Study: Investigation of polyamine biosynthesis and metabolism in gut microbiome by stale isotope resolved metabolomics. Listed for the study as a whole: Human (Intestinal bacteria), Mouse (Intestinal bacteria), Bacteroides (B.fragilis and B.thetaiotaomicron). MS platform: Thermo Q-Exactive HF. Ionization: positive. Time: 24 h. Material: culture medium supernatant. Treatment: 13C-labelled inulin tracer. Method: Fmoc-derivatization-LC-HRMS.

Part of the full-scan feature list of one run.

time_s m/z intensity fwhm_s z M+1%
90 106.9922 5.8e5 29 - -
91 101.0963 1.6e6 6 - -
91 130.1226 8.4e5 4 - -
92 235.1073 2.9e6 6 1 14
93 130.0651 6.2e5 6 - -
93 130.0079 8.8e5 28 - -
93 139.1115 1.5e6 4 - -
93 87.0809 8.6e5 4 - -
93 221.1694 7.4e5 6 - -
94 80.0500 1.2e6 7 - -
94 121.1012 9.8e5 8 - -
95 128.1434 9.9e5 6 - -
95 113.0962 6.0e5 44 1 9
95 167.0813 1.4e6 5 1 9
95 130.1226 8.2e5 4 - -
96 135.1167 1.4e6 2 - -
96 101.0964 1.7e6 3 - -
96 270.1920 1.6e6 7 1 13
96 149.0447 5.6e5 4 - -
96 136.0214 2.0e6 15 - -
96 120.0236 8.5e5 1 - -
97 88.1125 7.3e5 17 - -
97 171.1126 1.0e6 6 1 10
97 152.0704 9.6e5 7 1 9
98 213.1230 7.8e5 10 1 11
98 118.0863 5.2e5 26 - -
99 80.0500 1.2e6 32 - -
99 87.0809 8.2e5 6 - -
99 233.0950 5.1e5 10 1 16
99 101.0964 1.7e6 6 - -
99 121.1012 9.4e5 6 - -
100 139.1115 1.6e6 5 - -
100 149.0447 5.8e5 7 - -
100 130.0079 8.8e5 5 1 5
101 95.0859 7.1e5 29 - -
102 130.0079 9.7e5 5 - -
102 83.0860 8.5e5 44 - -
102 130.1226 7.8e5 4 - -
102 285.1341 7.6e5 6 - -
102 149.9773 6.7e5 23 - -
102 79.0548 2.1e6 7 - -
102 130.1543 5.8e5 19 - -
103 135.1167 1.4e6 9 - -
103 129.1274 9.2e5 19 - -
103 171.0948 5.9e5 7 - -
103 128.9508 1.2e6 3 - -
104 171.0583 8.5e5 7 - -
105 79.0548 2.0e6 2 - -
105 91.0394 2.0e6 2 - -
105 139.0864 9.6e5 7 - -
105 127.1118 8.6e5 159 - -
105 173.1283 6.5e5 6 1 11
105 170.0549 5.3e5 6 - -
105 223.1049 1.0e6 7 - -
105 172.0616 1.6e6 8 - -
105 173.0651 1.0e6 7 1 10
105 97.1015 7.2e5 16 - -
106 128.9508 1.3e6 6 - -
106 149.0447 5.9e5 2 - -
106 130.1546 5.7e5 12 - -
107 91.0394 2.0e6 3 - -
107 130.1226 7.4e5 4 - -
107 270.1920 2.2e6 6 1 17
107 101.0964 1.6e6 3 - -
107 139.1115 1.5e6 3 - -
107 87.0809 8.8e5 11 - -
107 130.9663 7.6e5 52 - -
107 97.0651 5.2e5 31 - -
108 79.0548 2.1e6 7 - -
108 91.0394 2.1e6 9 - -
108 149.0447 6.1e5 2 - -
109 120.0236 9.5e5 4 - -
109 81.0704 2.4e6 14 - -
109 188.0737 1.0e6 6 1 9
109 149.9773 6.7e5 23 - -
109 149.0447 5.6e5 2 - -
110 135.1167 1.5e6 5 - -
110 300.0602 9.3e5 333 - -
110 113.0962 5.9e5 16 - -
110 239.1484 1.5e6 6 - -
110 115.1119 1.1e6 3 - -
110 284.2063 6.4e5 7 - -
111 183.1126 6.7e5 11 1 14
111 128.9508 1.2e6 11 - -
112 135.1166 1.5e6 4 - -
112 95.0859 6.4e5 10 1 10
112 79.0548 2.0e6 3 - -
112 101.0964 1.8e6 7 - -
112 197.1282 1.1e6 8 - -
113 237.1205 1.0e6 7 1 12
113 120.0236 8.9e5 1 - -
113 169.1333 8.4e5 8 1 15
113 130.1540 5.8e5 12 - -
114 101.0965 1.6e6 1 - -
114 137.0595 6.7e5 61 - -
115 95.0859 6.5e5 15 - -
115 203.0846 1.3e6 7 1 11
115 130.1226 7.3e5 5 - -
115 149.0447 6.3e5 5 - -
116 155.0813 2.3e6 7 - -
116 91.0394 2.0e6 8 1 5
116 120.0237 9.7e5 2 - -
116 88.1125 6.8e5 6 - -
116 142.0861 6.0e5 7 - -
116 143.0394 5.9e5 172 - -
116 130.1540 5.6e5 10 - -
117 79.0548 2.0e6 4 - -
117 101.0964 1.7e6 3 - -
117 135.1167 1.5e6 3 - -
117 130.0079 9.3e5 11 - -
119 81.0704 2.4e6 5 - -
119 120.0236 8.5e5 3 - -
119 149.0447 5.7e5 5 - -
120 136.0214 1.9e6 5 - -
120 115.0391 1.4e6 3 - -
120 87.0809 8.2e5 2 - -
120 88.1125 6.4e5 6 1 11
121 130.0079 8.5e5 4 - -
121 477.2426 6.5e5 5 - -
121 213.1230 5.1e5 8 1 7
121 141.1020 1.1e6 5 - -
122 135.1167 1.4e6 2 - -
122 298.0812 8.4e5 225 - -
122 133.0316 8.3e5 7 1 15
122 149.0447 5.7e5 2 - -
122 79.0548 1.9e6 5 - -
122 115.0391 1.6e6 2 1 8
122 87.0445 7.8e5 7 - -
122 101.0964 1.7e6 5 - -
122 120.0237 8.8e5 3 - -
122 130.9663 7.4e5 12 - -
123 87.0809 8.3e5 2 - -
123 115.0391 1.5e6 4 - -
123 101.0964 1.7e6 5 - -
123 150.0265 9.2e5 93 - -
124 135.1167 1.3e6 3 - -
124 113.0962 5.4e5 13 - -
124 304.1763 7.2e5 6 - -
125 91.0394 1.9e6 3 - -
125 136.0214 1.9e6 4 - -
125 87.0809 8.3e5 3 - -
125 121.1012 8.5e5 2 - -
125 102.1280 1.5e6 12 - -
125 120.0237 8.9e5 4 - -
126 128.9508 1.6e6 5 - -
126 130.0080 9.9e5 6 - -
126 130.1541 4.9e5 3 - -
126 121.1013 9.9e5 2 - -
127 128.9508 1.2e6 1 - -
127 83.0861 8.1e5 6 - -
127 106.9922 6.0e5 20 - -
127 81.0704 2.4e6 7 - -
127 135.1167 1.4e6 2 - -
128 130.1542 5.6e5 5 - -
129 136.0214 1.8e6 5 - -
129 130.1650 5.5e5 2 - -
129 201.1232 3.2e6 7 1 10
129 81.0705 2.3e6 1 - -
129 79.0548 2.0e6 2 - -
130 135.1167 1.4e6 3 - -
130 128.9508 1.2e6 3 - -
130 130.0080 8.9e5 2 - -
130 149.0447 6.3e5 4 - -
130 130.1543 5.4e5 4 - -
130 81.0704 2.4e6 4 - -
130 91.0394 1.9e6 2 - -
131 130.1541 5.9e5 15 - -
132 102.0916 7.8e5 7 - -
132 199.1439 5.0e5 8 1 14
132 79.0548 2.0e6 3 - -
132 136.0214 2.0e6 2 - -
132 101.0964 1.7e6 6 - -
132 189.1020 5.5e5 8 - -
133 135.1167 1.4e6 3 - -
133 108.0527 1.2e6 74 - -
133 130.0080 9.2e5 7 1 3
133 121.1013 9.1e5 6 - -
133 128.9508 1.1e6 3 - -
133 149.0447 5.9e5 3 - -
133 87.0809 9.2e5 11 - -
134 102.1280 1.4e6 9 - -
134 146.0599 6.2e5 2 - -
135 97.0651 5.3e5 25 - -
135 79.0548 2.0e6 3 - -
135 143.1065 5.4e5 105 - -
135 88.0761 5.5e5 13 - -
136 91.0394 2.2e6 6 - -
136 135.1167 1.4e6 2 - -
136 102.0916 1.2e6 6 - -
136 129.1274 9.9e5 16 - -
136 149.0447 6.1e5 2 - -
136 118.0863 5.9e5 63 - -
137 80.0500 1.1e6 1 - -
137 81.0704 2.5e6 8 - -
137 91.0394 1.9e6 1 - -
137 133.0590 1.7e6 10 - -
137 225.0601 7.4e5 278 - -
138 135.1167 1.4e6 5 - -
138 130.0080 9.1e5 9 - -
138 136.0214 1.9e6 7 - -
139 146.0599 2.4e6 8 1 12
139 102.1280 1.3e6 2 - -
139 102.0916 1.1e6 3 - -
139 80.0500 1.1e6 2 - -
139 121.1013 8.7e5 3 - -
139 132.0556 5.1e5 10 - -
140 79.0548 2.0e6 4 - -
140 264.1315 1.4e6 7 - -
140 127.0390 9.5e5 10 - -
140 114.0916 2.3e6 2 - -
140 128.9508 1.2e6 7 - -
141 371.1006 3.2e6 403 - -
142 225.1230 2.3e6 8 - -
142 130.1227 7.7e5 6 - -
142 197.1283 5.6e5 8 1 13
142 141.1020 5.3e5 15 1 6
142 136.0214 1.9e6 13 - -
143 81.0704 2.3e6 4 - -
143 91.0394 1.9e6 6 - -
143 135.1167 1.5e6 4 - -
143 169.0970 1.1e6 14 - -
143 85.0653 9.5e5 8 - -
143 79.0548 2.1e6 5 - -
143 102.1280 1.4e6 8 - -
143 202.1265 1.4e6 8 1 5
143 149.0448 6.5e5 8 - -
144 80.0500 1.1e6 8 - -
144 146.0599 1.1e6 2 - -
144 130.9663 6.5e5 24 - -
144 128.9508 1.1e6 17 - -
145 102.0916 1.4e6 4 - -
145 120.0809 1.2e6 7 - -
145 321.1916 5.4e5 8 1 19
145 231.1125 1.2e6 9 1 16
145 130.1547 5.7e5 15 - -
145 573.2426 1.0e6 9 1 33
146 81.0704 2.2e6 1 - -
146 130.1227 7.1e5 5 - -
146 87.0445 6.0e5 10 - -
146 139.1116 1.6e6 6 - -
147 81.0704 2.4e6 4 - -
147 149.0447 5.7e5 3 - -
147 87.0809 9.0e5 2 - -
147 130.1541 5.8e5 7 - -
148 91.0394 2.0e6 4 - -
148 79.0548 2.0e6 3 - -
148 137.0596 9.1e5 25 - -
148 225.0425 6.7e5 206 - -
148 102.1280 1.4e6 6 - -
149 115.0391 1.8e6 2 - -
149 149.0447 7.0e5 2 - -
149 88.0761 5.6e5 32 - -
149 271.2627 6.3e5 406 - -
150 85.0653 1.1e6 45 - -
150 261.1117 7.5e5 9 - -
150 130.1548 5.8e5 3 - -
150 91.0394 2.0e6 4 - -
150 101.0964 1.7e6 2 - -
150 159.0650 1.3e6 20 - -
151 372.1004 9.5e5 402 - -
151 83.0860 9.3e5 29 - -
151 293.1903 9.0e5 8 1 10
151 248.9816 6.8e5 8 - -
151 100.0841 6.1e5 100 - -
151 306.1808 5.5e5 12 1 22
151 521.2389 1.6e6 6 1 33
151 149.0447 5.7e5 4 - -
151 79.0548 1.9e6 4 - -
151 130.1540 5.6e5 9 - -
152 114.0915 2.8e6 12 - -
152 262.1203 8.1e5 9 - -
152 136.0756 5.9e5 8 - -
152 543.2208 9.2e5 7 1 34
153 87.0809 9.5e5 33 - -
153 115.0391 3.3e6 7 - -
153 135.1167 1.5e6 5 - -
153 235.1073 2.8e6 8 1 17
153 120.0389 1.2e6 3 - -
153 299.0785 8.8e5 122 - -
154 79.0548 1.9e6 3 - -
154 129.1274 1.1e6 197 - -
154 87.0445 8.1e5 8 - -
154 118.0322 6.0e5 9 - -
154 91.0394 2.1e6 2 - -
154 206.0659 5.1e5 10 - -
154 81.0704 2.4e6 5 - -
154 228.0475 7.8e5 8 - -
155 139.1116 1.5e6 5 - -
155 300.2013 6.4e5 9 - -
155 130.1542 6.4e5 8 - -
155 97.1015 8.1e5 167 - -
155 130.1226 7.6e5 5 - -
155 373.0968 6.1e5 202 1 28
156 135.1167 1.5e6 5 - -
156 121.1012 9.5e5 14 1 14
156 283.1747 1.1e6 8 1 13
156 144.0806 7.5e5 7 - -
156 91.0394 1.9e6 3 - -
156 137.1323 1.1e6 41 - -
156 149.0447 5.8e5 3 - -
157 81.0704 2.4e6 4 - -
158 130.1226 7.3e5 4 - -
158 203.1388 4.9e5 7 1 14
158 79.0548 2.1e6 6 - -
158 91.0394 2.0e6 1 - -
158 115.0391 1.3e6 3 - -
158 150.0265 9.1e5 18 1 10
158 355.0692 6.5e5 403 - -
159 137.0596 6.9e5 8 - -
159 102.1280 1.4e6 7 - -
159 130.9663 6.7e5 4 - -
159 149.0447 5.7e5 2 - -
160 91.0394 2.0e6 2 - -
160 128.9508 1.1e6 4 - -
160 130.0079 9.2e5 35 - -
160 106.9922 6.0e5 21 - -
160 102.1280 1.4e6 11 - -
161 139.1116 1.5e6 6 - -
161 83.0860 6.9e5 4 - -
161 136.0214 1.9e6 11 - -
161 229.1179 6.7e5 8 1 13
161 101.0965 1.5e6 2 - -
161 190.0496 6.0e5 10 - -
162 95.0859 7.0e5 38 - -
162 130.9663 6.1e5 2 - -
162 81.0704 2.3e6 2 - -
162 91.0394 1.9e6 3 - -
163 130.1226 6.5e5 4 - -
163 136.0214 1.7e6 3 - -
163 135.1167 1.4e6 3 - -
163 130.1540 6.9e5 10 - -
164 81.0704 2.4e6 1 - -
164 128.9508 1.3e6 31 - -
164 130.9663 6.3e5 13 - -
166 91.0394 2.0e6 3 - -
166 136.0214 1.8e6 5 - -
166 80.0500 1.2e6 25 - -
166 135.1167 1.4e6 13 - -
166 81.0704 2.4e6 2 - -
166 130.1226 6.3e5 3 1 8
166 136.0756 6.3e5 7 - -
166 265.1347 5.1e5 9 - -
167 130.1544 6.3e5 9 - -
167 113.0963 6.2e5 65 - -
167 91.0395 2.0e6 2 - -
167 262.1197 9.2e5 8 - -
168 130.0499 1.1e6 11 - -
168 83.0860 8.3e5 11 1 6
168 543.2208 7.3e5 6 - -
168 130.1226 7.0e5 3 - -
169 215.1387 2.6e6 9 1 13
169 101.0964 1.8e6 8 - -
169 208.0635 1.0e6 9 - -
169 197.1186 8.1e5 3 - -
169 130.1544 6.2e5 8 - -
170 91.0394 1.9e6 2 - -
170 79.0549 1.5e6 3 - -
170 115.1119 1.3e6 43 - -
170 150.0265 9.9e5 15 - -
170 169.1333 7.2e5 9 - -
170 149.0447 6.2e5 9 - -
170 219.1100 6.7e5 8 - -
171 315.1446 5.4e5 8 1 20
171 337.1265 6.7e5 7 - -
172 79.0548 2.1e6 3 - -
172 116.0527 1.7e6 14 - -
173 88.0761 5.8e5 178 - -
173 114.0915 2.9e6 9 - -
173 136.0214 1.9e6 3 - -
174 115.1119 1.3e6 3 - -
174 130.1542 6.6e5 10 - -
174 121.1012 9.2e5 12 - -
174 149.0447 5.9e5 2 - -
174 79.0548 2.3e6 3 - -
174 80.0500 1.2e6 6 - -
175 81.0704 2.4e6 5 - -
175 136.0214 1.8e6 3 - -
175 91.0394 2.0e6 8 - -
175 185.1283 1.3e6 7 1 11
175 115.1119 1.2e6 6 - -
175 167.0813 7.7e5 7 - -
175 111.1170 6.7e5 122 - -
176 79.0548 1.9e6 1 - -
177 139.1116 1.5e6 4 - -
177 120.0237 9.8e5 48 - -
178 154.1224 5.3e5 8 - -
178 79.0548 2.0e6 2 - -
178 106.9922 5.5e5 19 - -
178 88.0398 5.3e5 2 - -
179 227.1386 9.8e5 9 - -
179 136.0214 1.9e6 5 - -
179 121.0648 1.1e6 4 - -
179 88.1125 7.8e5 64 - -
179 130.9663 6.2e5 17 - -
179 118.0652 6.0e5 1 1 6
179 102.1280 1.5e6 16 - -
179 298.1336 6.3e5 8 - -
179 241.0855 5.2e5 7 - -
180 111.1170 5.6e5 24 - -
180 205.0968 2.6e6 8 - -
